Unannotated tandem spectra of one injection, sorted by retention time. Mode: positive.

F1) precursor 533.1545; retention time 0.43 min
182.033 / 15; 191.039 / 50; 200.045 / 30; 261.027 / 8; 263.061 / 28; 272.066 / 58; 279.039 / 14; 281.070 / 30; 321.046 / 14; 344.085 / 13; 353.092 / 44; 362.098 / 100; 363.100 / 8; 381.068 / 9

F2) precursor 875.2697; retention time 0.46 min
353.091 / 4; 362.097 / 100; 363.099 / 12; 533.153 / 13; 533.659 / 5; 534.159 / 3

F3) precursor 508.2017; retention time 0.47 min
91.039 / 2; 103.055 / 4; 120.081 / 100; 121.084 / 12; 131.048 / 5; 145.049 / 2; 149.061 / 4; 163.061 / 2; 166.086 / 74; 167.091 / 7; 365.105 / 4

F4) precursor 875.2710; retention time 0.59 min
353.091 / 6; 362.096 / 100; 363.102 / 13; 364.092 / 3; 533.154 / 8; 533.653 / 7; 534.160 / 4

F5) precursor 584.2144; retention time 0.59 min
145.048 / 4; 162.056 / 13; 163.057 / 3; 242.012 / 9; 272.061 / 4; 353.098 / 6; 362.099 / 6; 365.106 / 100; 366.110 / 13; 558.018 / 5

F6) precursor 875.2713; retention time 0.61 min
272.066 / 2; 353.088 / 5; 362.097 / 100; 363.100 / 14; 364.090 / 3; 533.154 / 8; 533.660 / 3

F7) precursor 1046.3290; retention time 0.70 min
163.061 / 40; 164.065 / 5; 325.112 / 40; 326.115 / 7; 343.124 / 34; 360.148 / 14; 362.097 / 100; 363.098 / 11; 365.105 / 75; 366.104 / 11; 533.156 / 40; 533.656 / 24; 534.155 / 8

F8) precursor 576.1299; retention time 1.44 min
174.023 / 15; 192.033 / 30; 210.044 / 40; 218.012 / 26; 228.054 / 21; 236.022 / 57; 254.033 / 100; 255.036 / 11; 272.044 / 26; 327.101 / 31; 345.113 / 25; 397.071 / 41; 415.080 / 95; 416.084 / 18

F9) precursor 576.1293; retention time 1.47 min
174.023 / 12; 192.035 / 22; 210.043 / 43; 218.012 / 26; 228.054 / 21; 236.023 / 51; 254.034 / 100; 255.036 / 10; 272.045 / 20; 327.101 / 29; 345.112 / 26; 397.069 / 41; 415.081 / 75; 416.084 / 15

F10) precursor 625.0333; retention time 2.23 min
393.971 / 2; 455.987 / 2; 475.995 / 3; 477.990 / 5; 540.006 / 11; 541.009 / 2; 558.016 / 4; 622.029 / 100; 623.031 / 18

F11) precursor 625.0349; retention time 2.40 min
393.971 / 2; 455.987 / 2; 475.993 / 3; 477.990 / 5; 540.006 / 11; 558.015 / 4; 622.029 / 100; 623.032 / 17

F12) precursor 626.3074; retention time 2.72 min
456.989 / 2; 475.995 / 2; 476.994 / 3; 478.990 / 4; 540.007 / 3; 541.009 / 13; 542.011 / 2; 559.019 / 5; 622.027 / 6; 623.032 / 100; 624.034 / 27

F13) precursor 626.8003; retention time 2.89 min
175.118 / 11; 241.089 / 3; 368.234 / 4; 369.142 / 6; 385.257 / 17; 466.163 / 5; 477.988 / 5; 513.314 / 5; 541.010 / 11; 542.013 / 8; 622.026 / 4; 623.030 / 41; 624.034 / 100; 625.042 / 9

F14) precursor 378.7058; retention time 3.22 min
110.071 / 4; 172.088 / 22; 173.094 / 2; 198.066 / 6; 199.067 / 2; 200.081 / 7; 216.077 / 13; 243.087 / 100; 244.091 / 20; 245.095 / 4; 263.140 / 4; 377.146 / 33

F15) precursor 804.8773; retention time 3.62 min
86.096 / 4; 155.080 / 12; 205.080 / 4; 228.135 / 5; 302.135 / 100; 303.139 / 25; 401.206 / 4

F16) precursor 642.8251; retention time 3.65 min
70.066 / 7; 127.086 / 5; 148.061 / 3; 155.082 / 20; 205.082 / 8; 241.129 / 5; 284.125 / 4; 302.135 / 100; 303.137 / 16; 399.237 / 3; 401.203 / 4; 528.279 / 7; 629.326 / 4; 640.294 / 5

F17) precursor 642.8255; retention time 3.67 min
70.067 / 9; 127.087 / 4; 148.060 / 4; 155.082 / 19; 205.081 / 8; 228.136 / 4; 241.128 / 3; 284.120 / 4; 302.134 / 100; 303.137 / 14; 511.247 / 3; 528.280 / 7; 629.329 / 6; 640.296 / 3

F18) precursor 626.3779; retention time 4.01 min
129.102 / 5; 230.145 / 3; 329.220 / 3; 414.978 / 2; 457.000 / 2; 477.992 / 3; 478.992 / 4; 540.009 / 3; 541.011 / 13; 542.013 / 3; 559.023 / 4; 622.030 / 5; 623.032 / 100; 624.035 / 24

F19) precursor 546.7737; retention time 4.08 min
70.066 / 7; 84.083 / 6; 104.053 / 8; 129.102 / 23; 146.060 / 25; 159.093 / 20; 183.150 / 21; 188.071 / 100; 189.080 / 15; 205.097 / 27; 211.145 / 8; 240.134 / 6; 446.223 / 7; 529.264 / 8

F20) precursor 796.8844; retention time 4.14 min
86.097 / 22; 159.093 / 25; 171.113 / 23; 183.149 / 61; 188.070 / 59; 205.097 / 38; 211.143 / 45; 217.082 / 13; 318.181 / 30; 415.235 / 100; 416.238 / 37; 638.297 / 16; 694.839 / 16; 796.886 / 34

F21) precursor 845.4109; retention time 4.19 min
70.066 / 9; 183.149 / 100; 184.151 / 11; 188.070 / 15; 205.097 / 13; 211.144 / 45; 212.147 / 8; 268.165 / 10; 318.182 / 17; 415.233 / 56; 416.237 / 16; 743.366 / 12; 743.868 / 10; 845.412 / 75

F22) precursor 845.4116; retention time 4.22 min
183.150 / 100; 184.153 / 18; 188.068 / 9; 205.097 / 18; 211.144 / 65; 212.149 / 9; 268.168 / 12; 318.180 / 17; 415.233 / 53; 416.239 / 22; 484.243 / 8; 546.273 / 11; 743.866 / 8; 845.411 / 85

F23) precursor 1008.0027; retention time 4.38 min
183.149 / 23; 211.144 / 27; 212.103 / 19; 318.182 / 8; 325.187 / 17; 415.235 / 57; 416.236 / 11; 422.238 / 6; 535.323 / 7; 546.275 / 8; 845.413 / 8; 905.455 / 8; 951.464 / 6; 1008.002 / 100

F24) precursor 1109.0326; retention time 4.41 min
183.149 / 24; 211.144 / 34; 212.103 / 57; 318.184 / 12; 415.234 / 100; 416.237 / 28; 422.240 / 15; 527.247 / 13; 845.915 / 13; 950.958 / 40; 951.461 / 38; 951.962 / 23; 952.457 / 13; 1109.031 / 62

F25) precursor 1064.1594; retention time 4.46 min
183.151 / 49; 211.144 / 54; 212.103 / 66; 284.123 / 66; 300.193 / 89; 415.235 / 100; 416.236 / 32; 503.292 / 48; 703.410 / 37; 950.963 / 61; 951.462 / 70; 951.959 / 36; 983.517 / 94; 984.522 / 59

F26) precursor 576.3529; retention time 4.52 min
86.098 / 37; 136.077 / 22; 155.083 / 32; 183.150 / 33; 231.173 / 47; 342.205 / 46; 342.707 / 21; 390.732 / 52; 391.232 / 21; 404.730 / 100; 405.230 / 56; 410.253 / 21; 461.273 / 24; 467.275 / 22

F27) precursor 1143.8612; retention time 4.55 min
86.097 / 11; 157.134 / 30; 183.150 / 26; 185.129 / 39; 211.145 / 22; 298.215 / 9; 300.194 / 100; 301.198 / 15; 399.262 / 14; 413.243 / 14; 930.017 / 9; 1068.818 / 10; 1069.060 / 13; 1143.862 / 21

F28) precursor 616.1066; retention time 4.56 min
110.072 / 65; 226.119 / 41; 476.002 / 36; 540.008 / 100; 549.650 / 29; 558.021 / 39

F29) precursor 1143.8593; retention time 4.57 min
86.098 / 9; 157.134 / 35; 183.150 / 38; 185.130 / 41; 203.141 / 11; 204.087 / 11; 211.145 / 34; 298.215 / 13; 300.194 / 100; 301.200 / 15; 302.168 / 11; 342.204 / 9; 413.241 / 14; 1143.860 / 25

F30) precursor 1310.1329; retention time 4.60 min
183.152 / 7; 211.146 / 12; 415.235 / 44; 416.238 / 10; 534.223 / 8; 605.259 / 26; 606.264 / 8; 690.347 / 14; 700.333 / 6; 718.345 / 35; 719.347 / 13; 929.435 / 7; 1139.580 / 6; 1310.132 / 100

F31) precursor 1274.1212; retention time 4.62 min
183.150 / 9; 211.145 / 20; 415.236 / 62; 416.239 / 14; 534.224 / 12; 546.271 / 9; 605.257 / 34; 606.264 / 11; 647.304 / 14; 690.350 / 12; 700.331 / 10; 718.344 / 44; 719.344 / 19; 1274.119 / 100

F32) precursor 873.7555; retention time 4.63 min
146.060 / 14; 183.149 / 65; 188.071 / 89; 205.097 / 53; 211.145 / 45; 212.104 / 25; 318.182 / 18; 415.235 / 100; 416.238 / 20; 534.224 / 19; 605.257 / 28; 690.350 / 19; 718.341 / 53; 719.345 / 23

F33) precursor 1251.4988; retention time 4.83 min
197.129 / 49; 296.197 / 66; 308.200 / 32; 340.162 / 37; 395.266 / 42; 409.245 / 50; 537.305 / 48; 638.351 / 100; 639.352 / 33; 762.077 / 33; 762.416 / 34; 1142.114 / 95; 1142.612 / 81; 1143.121 / 85

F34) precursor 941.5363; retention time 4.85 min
136.076 / 65; 169.133 / 24; 181.097 / 36; 197.129 / 20; 211.144 / 20; 231.171 / 22; 292.130 / 100; 421.172 / 81; 422.176 / 21; 441.307 / 34; 730.376 / 21; 730.952 / 25; 731.451 / 20; 941.535 / 88

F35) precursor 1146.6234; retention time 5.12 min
120.080 / 100; 136.075 / 98; 169.134 / 52; 211.146 / 44; 231.170 / 73; 244.130 / 75; 395.229 / 43; 441.306 / 45; 693.842 / 51; 730.954 / 51; 798.910 / 83; 799.412 / 78; 996.523 / 43; 1062.032 / 48

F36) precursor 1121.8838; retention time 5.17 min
120.080 / 69; 136.076 / 97; 169.133 / 100; 185.166 / 54; 197.128 / 83; 213.160 / 69; 231.169 / 63; 310.212 / 87; 421.172 / 55; 441.307 / 75; 730.953 / 91; 731.455 / 78; 1008.546 / 59; 1094.673 / 57

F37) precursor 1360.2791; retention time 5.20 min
136.076 / 60; 159.089 / 41; 183.149 / 43; 211.144 / 48; 226.117 / 24; 313.152 / 32; 415.234 / 100; 416.238 / 34; 534.218 / 25; 662.297 / 27; 779.470 / 26; 825.360 / 26; 924.425 / 26; 951.457 / 33

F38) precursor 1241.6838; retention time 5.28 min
136.076 / 87; 441.307 / 85; 649.322 / 88; 649.823 / 66; 730.953 / 73; 734.373 / 68; 807.906 / 66; 864.452 / 77; 864.950 / 68; 920.993 / 69; 921.493 / 60; 1131.073 / 72; 1131.576 / 85; 1151.694 / 100

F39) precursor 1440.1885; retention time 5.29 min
136.076 / 24; 159.093 / 23; 183.149 / 28; 211.145 / 29; 313.149 / 23; 415.234 / 100; 416.236 / 23; 499.227 / 17; 662.292 / 19; 825.356 / 15; 924.427 / 15; 950.962 / 20; 951.456 / 20; 951.959 / 14

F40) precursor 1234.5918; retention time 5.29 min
136.076 / 65; 159.090 / 34; 183.148 / 48; 188.071 / 21; 211.145 / 38; 212.101 / 20; 313.151 / 27; 415.234 / 100; 416.233 / 28; 441.307 / 18; 534.218 / 21; 947.445 / 22; 950.957 / 22; 951.463 / 25

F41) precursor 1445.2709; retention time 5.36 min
211.144 / 42; 217.135 / 72; 226.155 / 47; 231.171 / 60; 233.094 / 37; 245.128 / 43; 441.306 / 78; 615.873 / 36; 730.951 / 98; 731.453 / 96; 731.954 / 38; 1094.671 / 55; 1151.698 / 100; 1152.696 / 75

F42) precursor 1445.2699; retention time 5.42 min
217.134 / 44; 226.154 / 55; 231.170 / 48; 233.097 / 45; 245.127 / 37; 441.307 / 67; 730.953 / 100; 731.455 / 91; 731.958 / 41; 893.426 / 34; 1094.675 / 45; 1095.676 / 34; 1151.689 / 85; 1152.702 / 58

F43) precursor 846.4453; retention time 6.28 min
119.085 / 17; 120.091 / 3; 135.080 / 5; 281.141 / 4; 415.211 / 16; 416.223 / 3; 437.194 / 100; 438.197 / 10

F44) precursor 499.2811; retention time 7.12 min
120.965 / 5; 145.998 / 4; 176.992 / 3; 184.072 / 10; 195.004 / 17; 265.250 / 3; 339.288 / 35; 340.292 / 5; 379.283 / 6; 441.239 / 13; 459.248 / 100; 460.251 / 15; 475.213 / 13; 476.214 / 4

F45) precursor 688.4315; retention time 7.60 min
89.061 / 1; 133.087 / 6; 144.077 / 2; 166.090 / 3; 177.113 / 4; 221.139 / 1; 289.164 / 2; 331.177 / 1; 333.191 / 3; 377.218 / 3; 685.420 / 2; 685.934 / 2; 686.418 / 1; 688.430 / 100

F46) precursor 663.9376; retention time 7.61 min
89.060 / 31; 117.090 / 39; 133.085 / 100; 144.078 / 52; 166.089 / 47; 177.111 / 48; 184.073 / 29; 289.155 / 19; 333.189 / 48; 377.216 / 32

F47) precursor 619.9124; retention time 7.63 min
133.086 / 9; 329.960 / 6; 331.954 / 9; 351.960 / 10; 393.972 / 19; 413.977 / 16; 415.971 / 14; 455.987 / 18; 457.982 / 8; 475.993 / 27; 477.989 / 46; 540.006 / 100; 541.008 / 12; 558.015 / 37

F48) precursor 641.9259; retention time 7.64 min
89.060 / 100; 117.093 / 55; 133.085 / 72; 144.077 / 69; 177.113 / 59; 188.107 / 74; 339.217 / 76

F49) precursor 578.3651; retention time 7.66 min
89.061 / 3; 133.087 / 3; 144.075 / 2; 166.087 / 1; 177.114 / 2; 221.139 / 2; 333.190 / 2; 377.212 / 1; 378.218 / 1; 575.352 / 3; 575.855 / 2; 576.365 / 1; 576.421 / 2; 578.364 / 100

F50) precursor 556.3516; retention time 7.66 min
89.061 / 2; 133.087 / 3; 144.076 / 2; 177.113 / 4; 221.137 / 1; 333.185 / 2; 377.223 / 1; 419.228 / 2; 553.346 / 2; 553.842 / 2; 554.351 / 2; 556.351 / 100

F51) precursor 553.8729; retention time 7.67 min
89.063 / 46; 133.087 / 100; 166.090 / 28; 177.113 / 84; 333.180 / 46; 377.214 / 38

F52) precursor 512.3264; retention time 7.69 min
89.060 / 5; 133.087 / 3; 333.190 / 4; 509.321 / 3; 509.819 / 3; 512.325 / 100

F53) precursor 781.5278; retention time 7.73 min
781.528 / 100

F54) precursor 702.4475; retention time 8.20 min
166.090 / 5; 365.109 / 3; 519.255 / 4; 702.445 / 100

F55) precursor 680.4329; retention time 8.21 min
133.088 / 2; 144.076 / 3; 680.432 / 100

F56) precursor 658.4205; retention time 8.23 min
89.061 / 2; 133.085 / 3; 221.138 / 3; 377.221 / 2; 658.418 / 100

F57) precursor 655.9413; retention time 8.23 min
133.084 / 94; 365.105 / 100

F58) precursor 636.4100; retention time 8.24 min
89.058 / 3; 144.079 / 2; 166.089 / 2; 177.113 / 1; 333.187 / 3; 443.302 / 1; 636.406 / 100

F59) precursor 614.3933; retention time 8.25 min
89.059 / 2; 133.087 / 2; 144.078 / 2; 333.187 / 1; 611.387 / 2; 614.393 / 100

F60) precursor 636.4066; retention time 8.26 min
177.110 / 3; 184.075 / 3; 636.406 / 100

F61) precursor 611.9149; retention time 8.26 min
89.061 / 37; 133.087 / 100; 166.091 / 38; 333.191 / 34

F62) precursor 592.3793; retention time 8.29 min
89.060 / 4; 144.077 / 3; 184.073 / 14; 185.080 / 2; 592.380 / 100

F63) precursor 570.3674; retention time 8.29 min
144.074 / 2; 177.113 / 2; 570.366 / 100

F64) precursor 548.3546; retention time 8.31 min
133.088 / 4; 144.078 / 2; 177.111 / 2; 289.159 / 2; 377.212 / 2; 545.342 / 2; 548.354 / 100

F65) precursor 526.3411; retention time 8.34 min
80.949 / 4; 526.341 / 100

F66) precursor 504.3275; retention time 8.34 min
504.328 / 100

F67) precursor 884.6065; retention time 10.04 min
884.429 / 1; 884.608 / 100

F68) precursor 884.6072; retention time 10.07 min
365.103 / 2; 884.606 / 100

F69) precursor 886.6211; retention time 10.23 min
546.525 / 4; 886.624 / 100

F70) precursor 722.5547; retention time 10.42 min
719.499 / 2; 722.554 / 100

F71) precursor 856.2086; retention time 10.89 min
215.999 / 5; 357.064 / 4; 856.208 / 100

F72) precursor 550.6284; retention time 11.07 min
173.988 / 10; 550.629 / 100

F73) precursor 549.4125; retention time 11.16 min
135.002 / 45; 298.351 / 55; 411.346 / 58; 549.406 / 100

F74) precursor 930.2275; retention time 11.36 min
216.920 / 5; 535.449 / 12; 536.429 / 5; 930.229 / 100

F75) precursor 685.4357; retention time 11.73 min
685.435 / 100

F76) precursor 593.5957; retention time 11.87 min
309.326 / 10; 310.312 / 100; 311.317 / 24; 327.335 / 31; 328.341 / 11; 368.949 / 5; 593.599 / 7

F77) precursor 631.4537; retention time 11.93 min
152.963 / 6; 285.243 / 7; 560.521 / 17; 561.526 / 7; 563.464 / 100; 564.468 / 41; 565.468 / 9

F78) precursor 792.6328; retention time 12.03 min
317.882 / 5; 508.873 / 4; 792.635 / 100

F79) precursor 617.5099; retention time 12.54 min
135.003 / 54; 195.969 / 30; 237.980 / 27; 455.993 / 34; 476.000 / 29; 540.007 / 36; 615.577 / 100; 617.515 / 40

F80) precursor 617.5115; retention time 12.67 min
336.947 / 13; 477.991 / 28; 540.008 / 48; 615.580 / 79; 617.511 / 100

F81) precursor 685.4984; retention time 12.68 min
617.515 / 100; 618.515 / 49; 619.516 / 11

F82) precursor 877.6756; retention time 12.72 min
152.965 / 6; 173.988 / 6; 237.982 / 10; 617.513 / 5; 618.519 / 8; 643.526 / 7; 877.672 / 100

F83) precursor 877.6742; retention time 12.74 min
158.964 / 5; 237.980 / 13; 617.513 / 11; 643.526 / 9; 877.676 / 100

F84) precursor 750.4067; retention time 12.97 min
693.347 / 3; 709.381 / 100; 710.383 / 61; 711.379 / 49; 712.385 / 16; 713.384 / 3

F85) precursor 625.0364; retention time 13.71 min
393.971 / 3; 455.988 / 2; 475.995 / 3; 477.989 / 4; 540.005 / 11; 558.017 / 4; 622.029 / 100; 623.031 / 19

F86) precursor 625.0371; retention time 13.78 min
393.972 / 2; 475.993 / 2; 477.989 / 4; 540.006 / 11; 558.016 / 4; 622.029 / 100; 623.032 / 18

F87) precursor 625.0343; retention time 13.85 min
393.971 / 3; 455.988 / 2; 475.993 / 3; 477.989 / 4; 540.006 / 12; 558.016 / 4; 622.029 / 100; 623.032 / 17

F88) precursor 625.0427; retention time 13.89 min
393.970 / 3; 455.988 / 2; 475.994 / 3; 477.989 / 5; 540.006 / 13; 558.015 / 5; 622.029 / 100; 623.031 / 17

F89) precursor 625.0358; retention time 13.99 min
393.970 / 2; 455.988 / 2; 475.995 / 3; 477.989 / 4; 540.006 / 12; 558.016 / 4; 622.029 / 100; 623.032 / 18

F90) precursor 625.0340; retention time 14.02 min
393.971 / 3; 455.989 / 2; 475.994 / 3; 477.989 / 5; 540.007 / 12; 558.018 / 4; 622.030 / 100; 623.033 / 18

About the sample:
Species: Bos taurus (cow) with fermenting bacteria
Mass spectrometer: maXis
Method: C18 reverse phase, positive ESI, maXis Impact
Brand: homemade (Horizon milk+Kroger yogurt)
Extract: ethanol-water (19:1)
Material: milk with yogurt culture
Data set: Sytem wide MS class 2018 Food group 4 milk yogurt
